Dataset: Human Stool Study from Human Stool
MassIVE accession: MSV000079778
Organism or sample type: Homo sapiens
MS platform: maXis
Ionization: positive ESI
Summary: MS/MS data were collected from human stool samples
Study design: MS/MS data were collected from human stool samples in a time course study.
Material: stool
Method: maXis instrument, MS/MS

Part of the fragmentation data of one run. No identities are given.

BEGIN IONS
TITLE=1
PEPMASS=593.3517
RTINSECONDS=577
180.107 528
181.110 69
273.167 33
299.147 300
300.151 104
301.163 999
302.166 200
303.166 68
END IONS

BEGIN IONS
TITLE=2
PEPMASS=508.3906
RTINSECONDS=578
48.916 102
104.111 857
108.871 92
123.121 95
125.003 279
126.101 99
144.088 99
149.095 195
149.131 126
155.016 94
161.096 139
161.134 163
175.120 97
175.144 132
180.108 94
184.078 999
185.078 130
187.085 113
189.055 94
195.008 94
201.174 94
205.128 117
211.155 164
221.162 94
255.192 166
260.196 99
273.190 141
286.207 94
311.286 103
373.347 95
420.313 119
437.300 120
472.365 97
487.365 120
505.360 109
508.393 785
END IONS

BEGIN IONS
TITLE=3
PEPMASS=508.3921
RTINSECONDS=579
65.093 101
104.110 662
125.004 304
135.120 134
141.062 110
146.106 95
147.122 96
149.136 153
159.120 95
165.099 91
166.068 128
179.142 124
180.103 155
181.024 128
181.106 93
184.078 999
185.082 111
187.157 116
191.117 126
195.139 158
196.145 110
199.149 138
201.167 139
209.157 93
240.268 111
244.207 103
262.208 112
337.247 114
354.309 131
363.233 115
369.199 95
491.336 100
492.398 96
506.333 97
506.371 153
508.394 608
END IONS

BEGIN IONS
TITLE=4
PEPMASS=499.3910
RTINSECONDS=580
99.088 64
105.073 70
107.091 122
109.106 106
119.076 78
121.109 71
128.084 67
145.101 121
152.078 74
175.156 79
176.113 68
182.078 69
189.165 72
193.905 68
201.171 96
202.176 94
203.184 84
216.111 76
224.102 63
232.112 73
253.144 75
256.153 66
257.128 71
273.190 63
295.226 63
313.235 79
321.173 64
337.285 108
347.270 196
358.180 67
363.230 166
481.347 137
482.369 88
497.338 234
497.383 221
499.392 999
END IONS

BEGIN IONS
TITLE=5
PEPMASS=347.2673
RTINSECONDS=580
95.050 105
107.088 98
108.097 114
111.119 100
121.107 202
131.009 98
133.054 103
136.083 98
139.125 112
145.074 132
149.099 105
149.133 115
159.127 105
161.149 109
169.103 124
171.122 124
181.047 100
181.127 124
191.100 148
193.130 129
204.023 103
205.129 100
225.138 105
229.123 119
242.062 134
265.178 107
266.150 110
267.179 112
273.151 98
281.196 112
298.755 114
319.153 100
327.122 102
329.242 175
345.252 260
347.264 999
END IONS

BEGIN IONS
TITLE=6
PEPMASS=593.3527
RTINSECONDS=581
180.107 407
181.112 54
299.147 78
301.164 999
302.168 235
END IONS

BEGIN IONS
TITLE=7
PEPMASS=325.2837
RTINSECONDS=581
95.088 492
97.103 140
105.074 191
107.088 309
109.106 999
111.082 119
113.101 116
119.091 227
121.104 360
123.120 213
133.103 354
135.084 151
135.121 485
137.106 169
137.136 118
145.108 177
147.123 163
149.136 274
151.116 203
151.151 142
159.121 160
161.137 244
163.116 140
163.153 382
165.131 212
165.172 148
173.137 191
175.154 160
177.170 256
189.171 213
191.150 148
192.194 167
193.168 191
207.181 236
289.262 274
307.268 188
END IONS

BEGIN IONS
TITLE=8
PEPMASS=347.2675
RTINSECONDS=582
93.076 109
96.094 91
97.004 104
102.099 93
105.074 102
106.075 89
107.090 155
109.107 130
111.088 89
119.094 85
120.142 87
121.109 87
125.103 83
133.111 86
143.086 89
145.110 91
149.139 112
157.106 100
163.119 93
165.168 90
166.130 91
171.136 102
187.128 83
214.102 97
217.158 146
225.089 94
246.143 91
259.153 102
265.252 85
268.151 109
272.206 87
298.216 87
307.284 85
329.254 128
345.250 357
347.267 999
END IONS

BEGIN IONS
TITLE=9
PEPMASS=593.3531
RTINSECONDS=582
180.107 503
181.112 55
273.167 31
299.149 91
300.153 36
301.164 999
302.169 184
303.168 70
470.277 47
END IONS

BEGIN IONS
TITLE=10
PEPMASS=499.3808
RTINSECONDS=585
107.087 476
124.083 366
133.104 305
145.090 345
147.124 288
149.103 305
150.106 449
167.000 297
171.131 423
175.121 301
177.174 414
191.108 353
208.124 305
210.159 327
219.078 305
223.188 327
248.146 323
255.149 336
273.112 310
282.855 340
295.110 323
319.164 340
325.161 332
338.277 380
349.226 419
363.230 327
365.348 327
374.324 292
375.166 336
387.169 301
391.279 319
411.307 349
481.353 366
482.349 576
483.334 419
497.375 999
END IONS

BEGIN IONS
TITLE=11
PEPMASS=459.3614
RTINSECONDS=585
91.056 46
95.090 66
109.106 72
119.089 61
131.091 46
135.123 57
136.079 64
140.075 60
141.086 42
145.109 53
147.122 73
149.100 999
149.138 50
150.104 172
151.075 47
152.058 52
159.120 76
161.103 39
163.153 43
165.058 36
165.097 187
171.075 39
173.137 70
187.149 43
189.167 75
191.116 47
193.163 43
203.180 62
231.189 40
237.148 51
241.196 40
305.252 42
319.259 35
343.215 64
421.332 37
457.323 40
END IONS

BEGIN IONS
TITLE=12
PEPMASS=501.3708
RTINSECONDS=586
102.139 96
143.090 75
144.081 74
147.127 82
168.070 89
179.147 75
183.114 85
190.159 85
199.096 122
201.165 75
215.083 75
227.127 80
247.094 80
258.120 77
259.210 101
261.195 88
263.200 89
273.256 79
281.089 77
301.176 119
301.219 77
328.233 75
330.151 75
330.679 76
333.196 103
333.221 120
351.671 83
425.234 79
481.336 164
482.343 92
483.319 100
485.337 95
498.373 134
499.387 612
499.454 142
501.373 999
END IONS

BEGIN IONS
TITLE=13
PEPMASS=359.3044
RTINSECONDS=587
95.088 323
105.072 143
107.088 485
109.104 448
119.088 230
121.104 557
123.121 146
133.104 302
135.120 897
145.105 224
147.121 368
149.101 143
149.136 999
151.115 187
159.121 157
161.135 188
163.114 148
163.152 475
175.150 278
177.132 236
177.168 338
181.129 162
187.152 146
189.167 327
195.143 312
199.152 141
201.168 180
203.186 142
205.167 192
209.160 244
217.200 167
231.183 163
245.232 152
249.190 241
323.282 172
359.304 495
END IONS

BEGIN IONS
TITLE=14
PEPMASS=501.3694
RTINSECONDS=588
113.065 67
115.057 71
124.124 66
133.108 73
136.122 76
147.119 103
163.125 70
163.162 80
173.135 113
203.153 102
206.122 66
212.093 76
217.204 72
222.228 66
227.045 66
240.070 66
273.117 68
276.095 70
330.248 65
335.266 72
337.287 95
347.269 89
351.269 76
353.259 67
375.023 70
398.247 68
404.137 65
407.180 78
451.276 116
481.357 69
482.342 87
485.333 96
486.335 92
498.390 118
499.381 574
501.369 999
END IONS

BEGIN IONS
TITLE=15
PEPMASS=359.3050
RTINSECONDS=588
93.073 138
95.089 403
105.072 141
107.089 551
109.105 418
119.089 187
121.105 528
123.120 170
133.104 392
135.085 126
135.121 999
145.106 128
147.121 310
149.137 847
151.114 184
159.122 142
161.137 200
163.116 161
163.152 535
167.111 131
175.151 167
177.132 207
177.169 223
181.126 148
189.169 230
191.149 127
195.142 266
203.185 171
209.158 132
213.168 118
217.201 132
235.175 201
249.192 206
263.207 143
323.283 164
359.303 497
END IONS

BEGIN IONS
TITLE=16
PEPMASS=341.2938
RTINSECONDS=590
105.034 44
105.074 44
107.089 61
109.105 53
112.079 67
119.089 53
121.104 44
123.119 34
135.048 999
135.122 58
136.056 35
145.067 31
145.105 78
147.121 37
149.139 42
154.127 87
155.107 39
157.106 33
159.120 52
161.135 62
163.081 30
163.159 33
173.136 35
175.153 53
185.134 33
187.151 67
199.154 44
201.167 42
213.168 73
215.186 41
222.192 49
229.200 58
323.284 77
341.294 70
END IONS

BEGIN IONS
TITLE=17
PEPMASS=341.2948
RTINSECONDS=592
105.073 47
107.087 32
109.105 38
112.079 114
121.111 37
135.048 999
135.121 31
140.111 42
145.110 32
147.085 31
149.065 31
154.123 60
159.123 31
163.079 34
168.146 43
173.136 47
174.136 36
187.153 42
189.170 46
203.178 33
222.194 50
229.197 41
323.286 60
END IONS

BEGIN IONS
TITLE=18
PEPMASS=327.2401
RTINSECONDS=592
91.055 135
95.090 278
107.021 116
109.102 204
113.966 120
119.089 214
123.120 289
125.063 123
128.075 116
133.104 179
137.054 122
140.117 120
145.104 181
147.114 158
147.132 135
148.091 114
149.132 137
151.023 129
151.118 114
159.117 145
161.137 139
167.059 116
169.090 125
170.131 122
175.152 141
177.131 174
191.188 118
192.113 116
207.181 120
211.117 122
259.995 125
269.193 141
293.216 125
308.315 162
325.228 164
327.240 999
END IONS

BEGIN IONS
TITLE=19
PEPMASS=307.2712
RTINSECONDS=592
93.076 203
95.088 296
105.072 171
107.088 223
109.104 999
110.107 216
119.087 219
121.105 498
123.119 397
133.105 207
135.121 503
137.138 153
138.097 162
141.982 143
145.105 243
147.122 237
149.137 500
151.155 290
159.121 216
161.137 471
165.168 198
167.094 162
173.138 179
175.152 241
177.169 300
180.107 190
191.185 149
200.163 154
201.168 188
205.166 178
209.166 157
219.180 169
231.220 175
237.196 145
271.247 228
289.263 202
END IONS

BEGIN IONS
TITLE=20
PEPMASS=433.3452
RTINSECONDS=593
125.100 31
145.106 68
147.121 151
157.108 46
159.122 51
161.137 68
173.138 142
187.153 36
213.170 32
253.204 630
254.207 114
255.217 85
271.214 999
272.217 225
273.227 63
283.252 52
289.225 104
290.230 50
433.344 30
END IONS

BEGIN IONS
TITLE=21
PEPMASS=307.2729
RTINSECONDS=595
95.089 644
96.092 134
105.073 208
107.089 532
109.105 999
110.108 127
119.088 221
121.105 617
123.120 605
131.088 130
133.105 244
135.121 516
137.137 300
145.106 320
147.121 255
149.137 451
151.152 237
159.121 345
161.137 375
163.116 154
163.153 367
165.132 159
173.136 225
175.152 336
177.132 149
177.168 206
187.152 170
191.148 146
201.170 345
202.173 136
209.157 156
215.185 170
219.182 148
231.215 144
237.191 260
271.249 190
END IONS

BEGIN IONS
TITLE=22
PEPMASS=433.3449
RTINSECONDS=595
121.104 30
125.099 59
145.106 58
147.122 107
159.122 49
161.136 34
173.139 100
197.140 35
225.168 37
253.202 602
254.205 154
255.214 31
271.214 999
272.217 205
273.224 47
289.225 104
433.347 49
END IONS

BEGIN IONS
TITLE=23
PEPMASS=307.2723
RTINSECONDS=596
91.057 122
93.074 167
95.089 537
105.073 207
107.089 552
109.105 999
119.088 144
121.105 649
123.121 582
131.088 180
133.105 258
135.121 550
137.136 297
145.105 206
147.121 238
149.100 859
149.136 448
151.115 131
151.151 158
159.121 314
161.136 341
163.117 164
163.152 247
173.137 152
175.152 198
177.167 121
179.147 130
187.151 163
195.144 118
201.169 228
205.165 129
215.186 203
219.180 175
223.176 145
237.189 168
271.250 110
END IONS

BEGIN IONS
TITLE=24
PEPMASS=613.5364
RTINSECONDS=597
123.114 206
135.124 195
149.107 190
149.137 235
163.150 249
166.176 230
169.125 181
180.103 201
190.173 194
195.145 274
202.089 318
205.198 179
236.172 205
249.188 240
293.218 330
301.149 522
315.175 309
319.223 197
321.248 696
322.255 298
335.138 999
336.143 215
343.232 188
346.186 179
347.264 242
359.300 237
361.271 194
390.353 205
393.365 239
394.290 192
413.223 212
415.227 344
433.284 224
486.335 201
611.302 179
611.377 303
END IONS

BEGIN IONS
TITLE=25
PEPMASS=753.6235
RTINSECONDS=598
109.104 32
121.104 36
135.120 89
149.136 129
151.116 45
163.152 108
169.126 34
177.168 78
181.127 46
189.169 33
191.183 41
195.143 106
203.184 35
205.163 37
209.159 67
223.174 40
235.175 35
245.232 42
249.191 85
263.207 74
277.224 33
323.282 106
341.293 179
342.296 42
359.305 999
360.308 236
361.310 38
END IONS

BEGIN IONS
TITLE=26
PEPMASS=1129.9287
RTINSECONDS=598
149.136 35
195.143 37
323.282 47
341.294 136
342.296 33
359.307 999
360.308 263
361.311 33
END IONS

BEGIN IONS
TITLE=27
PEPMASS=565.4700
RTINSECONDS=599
95.088 69
107.089 58
109.104 65
121.105 142
135.120 229
137.137 57
149.136 220
151.115 59
161.136 51
163.152 205
167.109 59
175.152 51
177.132 49
177.169 132
181.126 85
187.151 50
189.169 82
191.184 49
195.143 199
203.184 77
205.165 94
209.160 104
217.200 61
223.173 93
231.216 45
235.174 55
245.233 93
249.191 149
263.208 109
277.223 61
323.283 197
324.281 76
341.294 125
342.295 59
359.305 999
360.306 278
END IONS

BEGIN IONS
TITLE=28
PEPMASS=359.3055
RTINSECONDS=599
93.073 122
95.088 322
105.074 115
107.089 528
109.104 469
119.089 146
121.105 656
123.121 145
133.105 306
135.120 999
145.105 99
147.120 211
149.136 695
151.116 174
153.093 97
159.121 128
161.136 177
163.116 104
163.151 450
167.110 113
173.136 104
175.153 184
177.132 183
177.168 161
181.125 155
187.153 137
189.168 188
195.142 232
199.153 93
203.184 165
209.158 125
217.199 112
249.190 128
263.207 124
323.282 177
359.304 267
END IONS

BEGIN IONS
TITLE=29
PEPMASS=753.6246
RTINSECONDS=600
109.105 30
121.105 38
135.120 73
149.136 122
163.152 86
169.126 31
177.168 62
181.127 41
189.168 31
191.184 39
195.142 110
205.164 34
209.158 61
217.200 34
223.175 46
235.175 40
237.191 31
245.233 51
249.192 94
263.207 79
277.223 37
323.282 104
341.293 161
342.296 38
359.305 999
360.308 256
END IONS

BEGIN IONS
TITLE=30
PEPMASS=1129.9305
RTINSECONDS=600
149.136 34
163.153 31
195.143 35
263.207 31
323.282 47
341.293 142
342.297 37
359.306 999
360.308 254
361.311 30
END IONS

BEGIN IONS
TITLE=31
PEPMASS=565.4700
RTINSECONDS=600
95.089 86
109.104 125
121.104 123
123.119 80
135.120 222
147.121 111
149.136 390
151.116 125
161.137 60
163.152 209
167.112 60
169.128 68
177.131 85
177.167 95
181.125 96
189.168 66
191.184 82
195.143 231
203.183 58
205.164 80
209.159 101
217.199 88
223.176 77
231.216 66
235.174 89
245.235 79
249.191 141
263.206 126
277.220 89
323.281 190
324.285 97
341.292 216
342.296 89
359.304 999
360.307 233
361.309 95
END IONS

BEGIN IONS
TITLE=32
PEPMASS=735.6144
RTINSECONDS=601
121.104 63
135.086 50
135.121 74
137.137 65
149.137 199
151.116 63
163.155 173
165.091 45
167.111 46
169.124 45
177.136 66
181.127 78
183.145 45
189.170 60
191.148 52
191.186 75
192.185 45
195.144 166
203.184 55
209.162 54
213.171 57
219.180 45
235.176 73
237.189 69
245.233 66
249.191 195
263.205 78
277.222 106
301.155 68
323.282 202
341.296 189
342.291 66
359.304 999
360.311 283
363.225 51
457.344 76
END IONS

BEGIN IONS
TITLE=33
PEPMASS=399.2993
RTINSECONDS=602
95.089 241
105.074 235
107.089 645
109.104 470
119.088 313
121.104 592
123.121 222
133.106 326
135.120 915
147.121 617
149.137 968
150.140 204
151.115 192
159.121 361
161.137 478
163.152 615
173.136 210
175.154 247
177.169 381
187.152 233
189.167 341
195.143 450
199.154 221
201.169 211
203.187 223
205.161 221
213.169 245
217.202 240
229.200 221
245.231 209
249.190 336
263.207 310
323.281 735
341.291 210
359.304 999
360.309 223
END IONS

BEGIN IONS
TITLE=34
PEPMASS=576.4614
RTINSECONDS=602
107.048 43
123.920 40
144.084 34
147.121 47
149.026 92
149.137 63
155.112 38
161.136 47
177.118 43
181.127 34
201.173 43
209.160 44
217.195 56
219.175 36
229.226 36
232.130 46
235.172 43
247.203 43
249.192 49
277.221 46
279.160 43
301.017 37
301.149 999
302.150 75
321.173 36
342.310 45
359.304 128
360.310 84
381.292 88
399.298 132
400.300 64
439.280 41
439.355 36
443.277 41
561.231 37
573.393 92
END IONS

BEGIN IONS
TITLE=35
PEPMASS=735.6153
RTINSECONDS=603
103.045 161
107.085 137
121.105 168
123.117 149
133.100 184
135.121 198
149.137 371
163.153 180
164.122 111
175.158 121
177.168 149
179.115 156
180.107 111
181.129 186
187.155 133
189.165 112
203.179 133
209.155 174
217.200 114
235.180 144
237.180 141
247.217 198
249.191 277
263.203 192
279.236 123
291.233 229
299.285 129
301.146 207
323.280 203
341.289 365
342.291 123
345.226 161
359.304 999
360.307 233
363.207 140
457.348 218
END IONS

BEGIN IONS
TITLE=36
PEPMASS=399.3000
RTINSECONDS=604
95.088 283
107.088 528
109.104 484
119.089 187
121.105 663
123.121 215
133.106 354
135.120 999
147.121 483
148.127 190
149.136 829
161.136 484
163.115 222
163.152 716
175.153 321
177.131 209
177.169 393
181.128 450
187.153 227
189.167 362
191.148 209
195.143 262
201.170 209
203.186 289
213.168 315
215.183 267
223.175 250
227.185 247
229.202 252
241.200 230
245.232 246
263.208 226
323.281 632
324.283 190
341.293 308
359.303 971
END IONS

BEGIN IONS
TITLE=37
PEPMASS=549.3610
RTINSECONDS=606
180.106 131
229.176 45
257.172 999
258.175 207
END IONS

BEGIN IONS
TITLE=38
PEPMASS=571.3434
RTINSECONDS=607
99.051 58
105.078 95
119.092 61
125.089 60
130.053 59
142.943 77
148.079 289
155.076 67
171.130 59
181.135 55
186.099 57
202.032 55
202.088 871
203.094 148
209.134 65
279.153 132
279.230 65
298.847 66
302.156 113
302.352 68
315.178 999
316.180 356
320.970 78
323.192 70
327.177 250
328.181 158
355.166 77
415.264 71
430.204 55
447.285 79
451.285 72
499.828 57
553.339 55
555.394 63
569.367 68
571.340 143
END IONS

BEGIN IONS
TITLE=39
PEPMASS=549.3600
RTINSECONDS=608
180.108 153
229.175 73
257.172 999
258.175 206
END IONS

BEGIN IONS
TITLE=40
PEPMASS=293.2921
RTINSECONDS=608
93.074 119
95.088 999
97.104 143
105.071 104
107.089 442
109.105 542
110.106 74
111.121 132
119.093 120
120.080 93
121.105 345
123.120 554
124.121 84
125.101 101
135.120 354
137.137 358
138.141 150
145.108 79
149.136 349
151.151 214
152.155 118
161.136 100
163.152 416
163.184 75
164.155 108
165.169 139
177.169 222
179.185 141
191.183 203
193.202 147
205.197 211
219.211 86
233.234 91
255.237 79
276.280 80
293.294 119
END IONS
